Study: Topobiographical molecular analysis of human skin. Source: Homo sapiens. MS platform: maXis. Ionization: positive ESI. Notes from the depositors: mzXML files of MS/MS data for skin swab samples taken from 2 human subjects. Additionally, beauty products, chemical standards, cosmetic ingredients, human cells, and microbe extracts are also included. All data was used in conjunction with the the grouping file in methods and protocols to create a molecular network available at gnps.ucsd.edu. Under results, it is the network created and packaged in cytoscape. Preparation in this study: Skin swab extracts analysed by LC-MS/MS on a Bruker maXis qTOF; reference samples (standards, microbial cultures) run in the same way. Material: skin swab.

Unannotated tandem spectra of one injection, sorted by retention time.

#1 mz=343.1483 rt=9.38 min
105.0347 ... 222, 106.0372 ... 64, 109.1046 ... 61, 163.0742 ... 999, 164.0801 ... 165
165.0888 ... 78, 181.1299 ... 64, 201.1218 ... 58, 340.3932 ... 55, 341.2063 ... 61
341.2635 ... 69, 343.1518 ... 58

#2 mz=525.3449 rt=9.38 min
112.0819 ... 66, 132.0929 ... 69, 146.1179 ... 95, 197.1268 ... 55, 199.1782 ... 95
201.1331 ... 61, 209.1601 ... 58, 237.2145 ... 64, 253.2021 ... 58, 324.2714 ... 69
371.0385 ... 72, 491.4014 ... 64, 493.3634 ... 64, 506.4597 ... 248, 522.5916 ... 159
523.2626 ... 75, 523.5994 ... 95, 525.3521 ... 999

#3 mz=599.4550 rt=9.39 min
107.0515 ... 121, 143.0817 ... 73, 155.1081 ... 76, 157.1052 ... 76, 175.1333 ... 98
187.1460 ... 73, 271.2577 ... 73, 277.1758 ... 73, 281.2433 ... 135, 283.2675 ... 76
295.1897 ... 205, 309.2719 ... 115, 340.3255 ... 87, 411.3609 ... 999, 412.3643 ... 262
581.4814 ... 127, 597.4152 ... 118, 599.4578 ... 82

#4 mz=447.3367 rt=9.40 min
121.0275 ... 116, 133.0864 ... 45, 141.1645 ... 127, 148.8437 ... 52, 149.0228 ... 999
150.0250 ... 183, 167.0321 ... 425, 169.0435 ... 52, 177.1120 ... 45, 192.9462 ... 49
307.1888 ... 88, 308.1861 ... 49, 359.2011 ... 49, 365.1365 ... 97, 401.0568 ... 43
432.4164 ... 52, 444.3361 ... 58, 445.3485 ... 114

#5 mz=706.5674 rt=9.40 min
145.1389 ... 25, 175.1293 ... 50, 233.1710 ... 52, 261.1057 ... 30, 273.1962 ... 22
309.2771 ... 26, 310.2825 ... 35, 323.2932 ... 41, 365.1341 ... 999, 366.1374 ... 255
367.1333 ... 32, 429.2835 ... 53, 504.3980 ... 29, 689.5569 ... 64, 690.5510 ... 35
703.6299 ... 36, 704.5234 ... 29, 704.6364 ... 44

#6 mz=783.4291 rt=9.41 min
125.0976 ... 61, 139.1494 ... 63, 211.0909 ... 58, 233.1805 ... 61, 254.2502 ... 70
255.2320 ... 61, 283.1536 ... 58, 295.2366 ... 61, 299.7322 ... 63, 301.2313 ... 63
306.0538 ... 63, 334.1297 ... 58, 337.1041 ... 999, 338.1054 ... 241, 339.1133 ... 95
365.1326 ... 78, 780.6439 ... 87, 781.5866 ... 80

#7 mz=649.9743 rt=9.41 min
170.0791 ... 36, 241.2025 ... 34, 255.2314 ... 84, 256.2323 ... 50, 311.2991 ... 61
333.1673 ... 50, 335.1808 ... 41, 337.1034 ... 999, 338.1096 ... 276, 339.1163 ... 50
413.3773 ... 42, 429.2780 ... 42, 646.9977 ... 38, 647.4407 ... 70, 647.4761 ... 111
647.5200 ... 56, 647.9826 ... 34, 648.4581 ... 87

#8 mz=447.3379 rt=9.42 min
91.0516 ... 72, 112.0776 ... 84, 133.0818 ... 69, 141.1599 ... 91, 142.1664 ... 66
145.0192 ... 69, 149.0228 ... 999, 150.0267 ... 134, 151.0298 ... 66, 167.0321 ... 418
171.1437 ... 75, 192.9397 ... 75, 307.1930 ... 69, 311.2721 ... 69, 365.1341 ... 209
444.3421 ... 87, 445.1975 ... 75, 445.3635 ... 125

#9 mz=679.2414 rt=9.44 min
183.0992 ... 19, 209.1140 ... 26, 255.2314 ... 22, 283.2628 ... 23, 284.2665 ... 21
291.1549 ... 19, 309.2783 ... 24, 337.1047 ... 700, 338.1075 ... 160, 339.1057 ... 25
365.1342 ... 999, 366.1383 ... 309, 367.1357 ... 42, 379.2492 ... 25, 396.3605 ... 22
477.3717 ... 25, 675.5208 ... 28, 677.5573 ... 37

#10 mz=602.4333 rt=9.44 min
148.0831 ... 214, 159.1026 ... 222, 175.1332 ... 214, 212.1495 ... 190, 231.1207 ... 206
242.2009 ... 222, 267.2417 ... 198, 271.2609 ... 206, 309.2733 ... 666, 317.1700 ... 999
318.1769 ... 270, 365.1360 ... 484, 583.5458 ... 190, 588.4838 ... 206, 588.5195 ... 190
599.4400 ... 468, 599.4954 ... 254, 599.9719 ... 222

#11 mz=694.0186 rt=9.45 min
107.9675 ... 207, 116.0840 ... 270, 173.1518 ... 218, 233.1793 ... 241, 255.2302 ... 362
301.2210 ... 241, 345.2357 ... 207, 349.2777 ... 178, 378.2344 ... 213, 381.1118 ... 189
685.0253 ... 213, 687.4966 ... 207, 690.5859 ... 184, 691.0264 ... 189, 691.3984 ... 201
691.5162 ... 442, 691.5753 ... 345, 694.0258 ... 999

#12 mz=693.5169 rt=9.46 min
115.1078 ... 727, 117.0896 ... 777, 139.0767 ... 393, 173.1536 ... 999, 175.1341 ... 393
255.2336 ... 454, 256.2358 ... 434, 283.2595 ... 605, 309.2753 ... 858, 381.1104 ... 636
527.3877 ... 464, 685.0278 ... 525, 685.5146 ... 656, 690.5193 ... 383, 691.0305 ... 414
691.4415 ... 393, 691.5210 ... 979, 691.9932 ... 343

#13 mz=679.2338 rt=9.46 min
107.0481 ... 22, 111.0801 ... 32, 164.0742 ... 20, 225.1570 ... 22, 239.1599 ... 25
248.2408 ... 20, 274.2159 ... 20, 283.2639 ... 22, 322.1982 ... 20, 337.1040 ... 473
338.1090 ... 83, 339.2260 ... 21, 365.1353 ... 999, 366.1377 ... 195, 367.1370 ... 22
379.2365 ... 26, 402.2522 ... 25, 677.5622 ... 53

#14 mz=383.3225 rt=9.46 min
109.0974 ... 500, 141.1075 ... 452, 142.9580 ... 761, 143.0840 ... 690, 163.1099 ... 452
181.0497 ... 500, 195.1271 ... 523, 196.1287 ... 666, 209.1371 ... 523, 229.1933 ... 523
255.0816 ... 476, 277.1340 ... 452, 294.9806 ... 500, 381.1048 ... 999

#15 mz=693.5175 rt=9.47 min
115.1119 ... 349, 117.0898 ... 375, 173.1516 ... 999, 231.1925 ... 597, 233.1731 ... 409
255.2287 ... 751, 256.2356 ... 261, 283.2652 ... 328, 309.2739 ... 563, 381.1068 ... 328
685.0153 ... 912, 685.5176 ... 737, 686.0243 ... 509, 687.4954 ... 496, 690.0219 ... 382
690.5208 ... 382, 691.0210 ... 282, 691.5188 ... 758

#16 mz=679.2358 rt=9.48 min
115.1105 ... 22, 117.0935 ... 25, 119.0833 ... 25, 123.0779 ... 29, 133.1020 ... 25
173.1498 ... 38, 175.1319 ... 25, 231.1940 ... 22, 239.1609 ... 30, 243.0992 ... 34
283.2638 ... 25, 337.1022 ... 345, 338.1094 ... 115, 365.1349 ... 999, 366.1387 ... 166
367.1381 ... 48, 677.5571 ... 39, 677.6253 ... 49

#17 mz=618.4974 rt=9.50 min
123.1199 ... 87, 141.1099 ... 90, 145.1019 ... 90, 159.1213 ... 143, 213.1644 ... 137
217.0776 ... 87, 241.1965 ... 163, 357.3344 ... 113, 395.3669 ... 999, 396.3683 ... 343
397.3723 ... 97, 463.3936 ... 216, 611.9557 ... 87, 615.4680 ... 166, 615.5012 ... 103
616.4728 ... 150, 616.9302 ... 117, 618.5033 ... 93

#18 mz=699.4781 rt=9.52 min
115.1111 ... 64, 173.1546 ... 42, 174.1575 ... 27, 233.1765 ... 21, 243.1739 ... 29
283.2531 ... 25, 309.2780 ... 125, 310.2765 ... 27, 311.2202 ... 31, 360.1873 ... 23
687.4907 ... 33, 687.9954 ... 23, 695.5241 ... 32, 696.0081 ... 789, 696.5100 ... 999
697.0112 ... 522, 697.5120 ... 112, 699.4878 ... 219

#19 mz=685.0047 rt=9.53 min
115.1098 ... 414, 117.0892 ... 183, 173.1526 ... 775, 175.1325 ... 165, 214.1561 ... 192
231.1948 ... 228, 233.1738 ... 180, 269.7149 ... 334, 272.1969 ... 210, 289.2355 ... 272
298.7392 ... 174, 309.2800 ... 189, 356.7806 ... 160, 365.1353 ... 260, 367.1380 ... 263
681.5619 ... 316, 683.5029 ... 186, 685.0137 ... 999

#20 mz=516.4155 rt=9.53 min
127.1136 ... 65, 157.1232 ... 71, 239.1377 ... 123, 243.9553 ... 81, 265.1656 ... 75
271.2215 ... 84, 282.8893 ... 68, 289.2379 ... 68, 322.2480 ... 71, 324.2983 ... 81
327.2505 ... 490, 328.2535 ... 191, 355.2808 ... 999, 356.2840 ... 285, 357.2894 ... 130
384.2239 ... 110, 450.3764 ... 78, 513.4089 ... 68

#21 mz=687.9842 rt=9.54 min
115.1107 ... 157, 117.0900 ... 307, 173.1535 ... 774, 214.1543 ... 164, 231.1944 ... 368
233.1694 ... 351, 255.2298 ... 205, 269.7157 ... 232, 272.6969 ... 170, 298.7395 ... 249
301.2174 ... 147, 356.7856 ... 160, 446.8308 ... 147, 684.4845 ... 194, 685.0142 ... 999
685.5197 ... 607, 686.0205 ... 389, 687.9944 ... 280

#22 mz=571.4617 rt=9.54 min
99.1146 ... 70, 107.0491 ... 73, 113.0584 ... 70, 115.9646 ... 73, 173.1549 ... 80
195.0609 ... 86, 203.0973 ... 76, 253.1956 ... 99, 278.1111 ... 80, 337.0975 ... 92
411.3610 ... 999, 412.3654 ... 382, 413.3623 ... 181, 535.4341 ... 111, 553.5262 ... 73
568.3112 ... 73, 569.4573 ... 89, 569.9144 ... 73

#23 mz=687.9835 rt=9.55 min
115.1100 ... 289, 117.0919 ... 170, 173.1537 ... 335, 231.1967 ... 254, 233.1739 ... 216
269.7187 ... 157, 289.2352 ... 159, 291.2091 ... 111, 298.7379 ... 151, 309.2803 ... 127
327.7552 ... 194, 328.2613 ... 213, 356.7747 ... 127, 359.2557 ... 122, 403.2400 ... 135
685.0183 ... 872, 685.5153 ... 999, 686.0186 ... 354

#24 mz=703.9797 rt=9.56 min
133.0994 ... 18, 163.0757 ... 40, 227.2068 ... 22, 295.1819 ... 19, 309.2788 ... 151
310.2797 ... 47, 311.2879 ... 47, 343.1536 ... 32, 360.1803 ... 31, 365.1355 ... 999
365.2270 ... 19, 366.1407 ... 94, 690.5202 ... 24, 699.9830 ... 27, 700.4877 ... 25
700.5842 ... 23, 701.5054 ... 31, 701.5659 ... 29

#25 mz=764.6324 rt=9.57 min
95.0830 ... 86, 123.1132 ... 86, 211.1343 ... 86, 231.1902 ... 86, 234.1895 ... 86
283.2619 ... 999, 284.2660 ... 199, 307.2627 ... 299, 323.2928 ... 139, 323.3661 ... 83
365.1385 ... 103, 397.2832 ... 83, 407.3683 ... 110, 545.3988 ... 126, 698.4982 ... 83
747.5791 ... 120, 762.5312 ... 126, 762.6471 ... 402

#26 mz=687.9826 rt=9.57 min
115.1113 ... 167, 117.0887 ... 285, 159.1402 ... 132, 173.1519 ... 999, 174.1538 ... 188
209.1485 ... 125, 231.1952 ... 261, 233.1749 ... 167, 255.2296 ... 223, 269.7149 ... 254
272.1906 ... 219, 365.7861 ... 129, 385.8020 ... 129, 482.3674 ... 136, 685.0135 ... 922
685.1533 ... 153, 685.5170 ... 776, 686.0214 ... 536

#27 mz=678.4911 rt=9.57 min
173.1526 ... 19, 231.1901 ... 22, 283.2621 ... 80, 284.2656 ... 39, 285.2659 ... 21
311.2827 ... 25, 337.1040 ... 573, 338.1082 ... 104, 339.1081 ... 26, 365.1346 ... 999
366.1377 ... 221, 367.1447 ... 24, 674.5023 ... 19, 675.0055 ... 36, 675.5117 ... 55
676.4802 ... 24, 676.6041 ... 61, 676.9856 ... 34

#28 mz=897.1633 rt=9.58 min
115.1120 ... 641, 117.0893 ... 760, 173.1519 ... 537, 176.1371 ... 373, 185.1360 ... 388
231.1985 ... 999, 238.1769 ... 343, 242.2009 ... 417, 284.2587 ... 358, 324.2713 ... 343
365.1388 ... 373, 461.8535 ... 358, 485.2974 ... 328, 561.4079 ... 328, 817.8248 ... 403
830.6160 ... 373, 888.6843 ... 432, 893.7056 ... 403

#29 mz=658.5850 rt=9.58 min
87.1224 ... 90, 151.1129 ... 86, 157.1165 ... 115, 175.1306 ... 90, 233.1805 ... 132
247.2456 ... 90, 265.2498 ... 90, 281.1399 ... 93, 309.2787 ... 999, 310.2805 ... 290
311.2879 ... 140, 359.2101 ... 93, 361.9495 ... 111, 381.2796 ... 90, 403.3934 ... 97
459.3664 ... 218, 655.4785 ... 132, 656.5228 ... 132

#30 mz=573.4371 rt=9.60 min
127.1115 ... 357, 133.0842 ... 314, 139.1142 ... 328, 155.1303 ... 328, 162.1413 ... 314
261.1087 ... 942, 262.1505 ... 314, 309.2777 ... 514, 310.1998 ... 300, 317.2178 ... 385
328.3187 ... 314, 337.1028 ... 999, 365.1235 ... 300, 427.3914 ... 314, 553.4142 ... 328
554.4671 ... 371, 570.0469 ... 357, 571.4465 ... 428

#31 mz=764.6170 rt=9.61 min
199.1445 ... 76, 233.1705 ... 163, 245.2209 ... 101, 283.1892 ... 76, 283.2619 ... 999
284.2660 ... 158, 290.1652 ... 79, 291.2185 ... 107, 307.2619 ... 76, 309.2774 ... 98
323.2979 ... 87, 324.2905 ... 160, 337.1060 ... 98, 371.2414 ... 110, 447.3014 ... 107
748.5988 ... 110, 762.5481 ... 115, 762.6492 ... 163

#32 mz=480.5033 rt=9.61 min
106.9473 ... 263, 107.9675 ... 219, 109.0527 ... 263, 112.0847 ... 252, 141.1128 ... 999
153.1236 ... 230, 177.1095 ... 241, 195.1221 ... 219, 219.0504 ... 219, 221.1505 ... 296
239.1507 ... 219, 240.1442 ... 230, 243.9337 ... 241, 263.2138 ... 274, 269.3063 ... 219
435.3713 ... 252, 440.3323 ... 241, 466.3808 ... 263

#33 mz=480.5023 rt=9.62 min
109.0942 ... 523, 112.0881 ... 547, 134.0860 ... 523, 141.1116 ... 999, 163.0742 ... 690
167.0486 ... 571, 204.8891 ... 547, 225.2762 ... 595, 256.2588 ... 952, 269.8643 ... 523
276.9750 ... 547, 337.1084 ... 642, 338.1062 ... 523, 393.9298 ... 595, 403.2774 ... 714
465.3737 ... 666, 465.4450 ... 571, 478.4409 ... 571

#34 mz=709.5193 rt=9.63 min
233.1744 ... 12, 309.2782 ... 102, 310.2797 ... 30, 337.1053 ... 14, 365.1353 ... 999
366.1386 ... 216, 367.1423 ... 42, 368.1466 ... 14, 705.5140 ... 14, 706.4829 ... 19
706.5413 ... 15, 707.4754 ... 11, 707.5776 ... 30

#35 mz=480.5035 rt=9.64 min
141.1136 ... 999, 173.9906 ... 215, 189.1613 ... 215, 197.1324 ... 225, 217.1654 ... 215
221.1358 ... 225, 231.0391 ... 215, 240.8970 ... 215, 256.2646 ... 236, 268.8074 ... 215
285.2749 ... 365, 337.1054 ... 365, 338.1089 ... 365, 362.0707 ... 279, 410.9235 ... 354
416.1794 ... 322, 436.3614 ... 354, 466.3680 ... 344

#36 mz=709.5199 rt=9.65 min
133.0849 ... 13, 189.0875 ... 12, 227.1978 ... 20, 309.2097 ... 12, 309.2790 ... 121
310.2808 ... 20, 311.2860 ... 21, 353.3036 ... 15, 360.9178 ... 11, 361.2351 ... 15
365.1356 ... 999, 365.2298 ... 13, 366.1382 ... 241, 367.1385 ... 37, 705.5317 ... 15
706.5396 ... 22, 707.5757 ... 31, 709.5286 ... 99

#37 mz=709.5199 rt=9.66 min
227.2030 ... 16, 228.2073 ... 13, 309.2781 ... 159, 310.2808 ... 44, 323.2913 ... 11
365.1356 ... 999, 366.1384 ... 212, 367.1417 ... 43, 368.1406 ... 12, 706.4667 ... 15
706.5298 ... 12, 706.5750 ... 12, 707.5806 ... 46, 709.5300 ... 91

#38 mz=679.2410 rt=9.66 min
263.2366 ... 27, 270.7243 ... 36, 283.2619 ... 122, 284.2613 ... 30, 308.2669 ... 23
337.1030 ... 529, 338.1067 ... 159, 339.1098 ... 52, 365.1350 ... 999, 366.1385 ... 290
367.1448 ... 42, 368.1465 ... 28, 477.8676 ... 23, 676.4666 ... 36, 676.6134 ... 52
676.9901 ... 32, 677.5167 ... 43, 677.6152 ... 54

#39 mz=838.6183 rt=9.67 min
115.1112 ... 710, 117.0940 ... 522, 173.1534 ... 577, 175.1360 ... 466, 221.1418 ... 289
227.1983 ... 999, 233.1780 ... 455, 309.2795 ... 755, 310.2791 ... 755, 337.0998 ... 355
337.2737 ... 289, 365.1336 ... 289, 413.2322 ... 289, 834.7012 ... 444, 835.7077 ... 633
835.9994 ... 400, 836.5948 ... 289, 836.6335 ... 300

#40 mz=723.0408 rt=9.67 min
95.0540 ... 117, 117.0893 ... 274, 231.1944 ... 142, 233.1777 ... 120, 283.2615 ... 999
284.2684 ... 146, 337.1048 ... 135, 381.1077 ... 266, 382.1093 ... 128, 685.4347 ... 113
714.0323 ... 124, 715.0366 ... 109, 719.5406 ... 146, 719.6119 ... 193, 720.5314 ... 120
720.6347 ... 609, 721.3203 ... 492, 723.0505 ... 912

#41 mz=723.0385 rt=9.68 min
115.1095 ... 172, 173.1507 ... 206, 233.1725 ... 134, 283.2621 ... 999, 284.2651 ... 429
315.2979 ... 130, 337.1014 ... 127, 381.1096 ... 234, 382.1187 ... 134, 620.4291 ... 130
714.0314 ... 223, 714.5488 ... 137, 715.0392 ... 209, 719.5975 ... 151, 719.9936 ... 216
720.5496 ... 196, 720.6356 ... 718, 721.3156 ... 385

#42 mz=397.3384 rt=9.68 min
107.0533 ... 132, 119.0880 ... 73, 121.0767 ... 69, 133.1011 ... 79, 135.0801 ... 76
137.1282 ... 73, 156.1075 ... 86, 157.1036 ... 73, 159.1136 ... 76, 167.0641 ... 76
176.1450 ... 69, 206.2032 ... 73, 212.1698 ... 82, 262.1312 ... 69, 337.1024 ... 129
345.2727 ... 69, 395.3613 ... 155, 397.3441 ... 999

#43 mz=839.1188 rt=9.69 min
115.0737 ... 278, 115.1109 ... 690, 117.0870 ... 391, 173.1530 ... 814, 175.1298 ... 587
227.1985 ... 999, 231.1951 ... 494, 233.1753 ... 968, 269.7175 ... 278, 309.2786 ... 443
310.2785 ... 350, 365.1262 ... 299, 395.3202 ... 350, 428.2962 ... 288, 792.5290 ... 360
835.6992 ... 422, 836.5802 ... 607, 836.6347 ... 319

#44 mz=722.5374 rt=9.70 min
115.1115 ... 464, 117.0899 ... 251, 173.1533 ... 629, 175.1304 ... 244, 231.1908 ... 136
283.2620 ... 999, 284.2616 ... 297, 307.2700 ... 210, 308.2686 ... 143, 381.1128 ... 220
382.1071 ... 154, 485.3361 ... 133, 714.0450 ... 251, 718.6139 ... 150, 719.5559 ... 143
719.6093 ... 196, 720.5339 ... 136, 720.6306 ... 674

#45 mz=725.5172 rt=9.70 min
101.0919 ... 37, 115.1117 ... 67, 117.0922 ... 46, 173.1525 ... 156, 175.1286 ... 48
231.1952 ... 43, 269.7207 ... 35, 283.2632 ... 48, 284.2628 ... 46, 365.1283 ... 47
545.3991 ... 34, 714.0406 ... 47, 714.5390 ... 43, 716.5102 ... 35, 722.3219 ... 37
722.5516 ... 999, 723.0529 ... 735, 723.5554 ... 316

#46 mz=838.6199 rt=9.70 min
101.0599 ... 544, 115.1120 ... 555, 173.1514 ... 955, 175.1365 ... 433, 227.1979 ... 577
231.1944 ... 566, 233.1736 ... 611, 309.2800 ... 777, 310.2825 ... 388, 429.2775 ... 399
834.7074 ... 488, 835.5536 ... 377, 835.6323 ... 433, 835.7048 ... 999, 836.2987 ... 433
836.5605 ... 399, 836.6289 ... 666, 836.7044 ... 666

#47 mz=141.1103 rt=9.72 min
98.0684 ... 72, 111.9304 ... 53, 112.0870 ... 448, 113.0901 ... 61, 117.9794 ... 53
121.0362 ... 70, 141.1131 ... 999

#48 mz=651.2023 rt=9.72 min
140.1127 ... 44, 255.2274 ... 118, 283.2639 ... 80, 295.1857 ... 46, 307.2666 ... 67
309.2761 ... 121, 310.2861 ... 70, 337.1046 ... 999, 338.1074 ... 306, 339.1084 ... 53
365.1350 ... 63, 481.8961 ... 46, 648.4765 ... 51, 648.5782 ... 108, 648.9813 ... 50
649.4692 ... 67, 649.5047 ... 58, 649.5868 ... 113

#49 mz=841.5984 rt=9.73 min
115.1106 ... 146, 117.0905 ... 175, 119.1007 ... 64, 173.1536 ... 190, 175.1340 ... 201
227.2000 ... 95, 231.1902 ... 66, 233.1724 ... 199, 257.1944 ... 69, 269.2459 ... 75
365.1327 ... 62, 369.2625 ... 77, 487.3364 ... 82, 830.6180 ... 84, 838.6378 ... 948
839.1376 ... 999, 839.6373 ... 530, 839.9642 ... 82

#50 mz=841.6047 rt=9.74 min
115.0756 ... 134, 115.1124 ... 87, 173.1516 ... 212, 174.1525 ... 78, 175.1322 ... 93
227.1977 ... 126, 231.1926 ... 126, 233.1731 ... 106, 291.2193 ... 95, 543.3773 ... 76
830.1201 ... 63, 831.1357 ... 74, 837.7270 ... 72, 838.6330 ... 988, 839.1351 ... 999
839.5726 ... 63, 839.6380 ... 663, 841.6161 ... 682

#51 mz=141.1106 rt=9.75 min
98.0683 ... 47, 112.0854 ... 338, 113.0885 ... 39, 118.9661 ... 37, 121.0416 ... 45
141.1120 ... 999

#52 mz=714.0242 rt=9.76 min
117.0905 ... 326, 173.1521 ... 391, 231.1956 ... 472, 269.7134 ... 223, 289.2361 ... 185
298.7379 ... 391, 308.2523 ... 212, 309.2761 ... 244, 323.2510 ... 413, 349.2614 ... 201
356.7866 ... 223, 377.1891 ... 201, 385.8015 ... 255, 386.3095 ... 228, 402.2320 ... 299
711.5479 ... 315, 712.5232 ... 331, 714.0325 ... 999

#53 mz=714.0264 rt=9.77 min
115.1105 ... 607, 117.0900 ... 372, 173.1522 ... 999, 174.1564 ... 313, 231.1944 ... 483
233.1744 ... 607, 269.7183 ... 326, 307.2539 ... 294, 309.2754 ... 444, 327.7586 ... 424
356.7849 ... 326, 377.1907 ... 359, 403.2436 ... 392, 710.5255 ... 542, 710.5923 ... 320
711.0320 ... 333, 712.0189 ... 352, 712.4915 ... 418

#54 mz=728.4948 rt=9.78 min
115.1100 ... 40, 117.0894 ... 31, 173.1535 ... 67, 214.1519 ... 30, 365.1402 ... 24
369.2598 ... 38, 446.2996 ... 26, 716.5132 ... 31, 717.0163 ... 65, 717.5223 ... 26
724.5294 ... 29, 725.0291 ... 999, 725.3965 ... 27, 725.5299 ... 982, 725.9578 ... 40
726.0302 ... 724, 726.5334 ... 237, 726.9453 ... 26

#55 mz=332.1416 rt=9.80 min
96.9572 ... 28, 105.0339 ... 330, 106.0370 ... 122, 148.9530 ... 31, 149.0592 ... 999
150.0616 ... 162, 199.1474 ... 39, 228.8865 ... 31, 244.8444 ... 28, 295.1940 ... 28

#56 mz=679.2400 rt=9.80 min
141.0887 ... 27, 209.1189 ... 29, 233.1791 ... 27, 249.1438 ... 27, 269.7144 ... 35
283.2628 ... 50, 297.1695 ... 29, 337.1037 ... 496, 338.1053 ... 113, 361.2375 ... 29
365.1353 ... 999, 366.1377 ... 260, 367.1372 ... 57, 368.1528 ... 30, 379.2460 ... 60
663.4473 ... 34, 676.6044 ... 53, 677.5429 ... 27

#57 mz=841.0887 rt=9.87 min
115.1099 ... 107, 117.0904 ... 194, 173.1528 ... 226, 175.1338 ... 52, 214.1496 ... 55
226.9528 ... 57, 227.9552 ... 52, 231.1969 ... 83, 283.2570 ... 85, 338.1141 ... 59
395.8361 ... 54, 487.3084 ... 95, 664.6195 ... 81, 665.6306 ... 63, 692.9736 ... 55
837.7186 ... 55, 838.6314 ... 624, 839.1372 ... 999
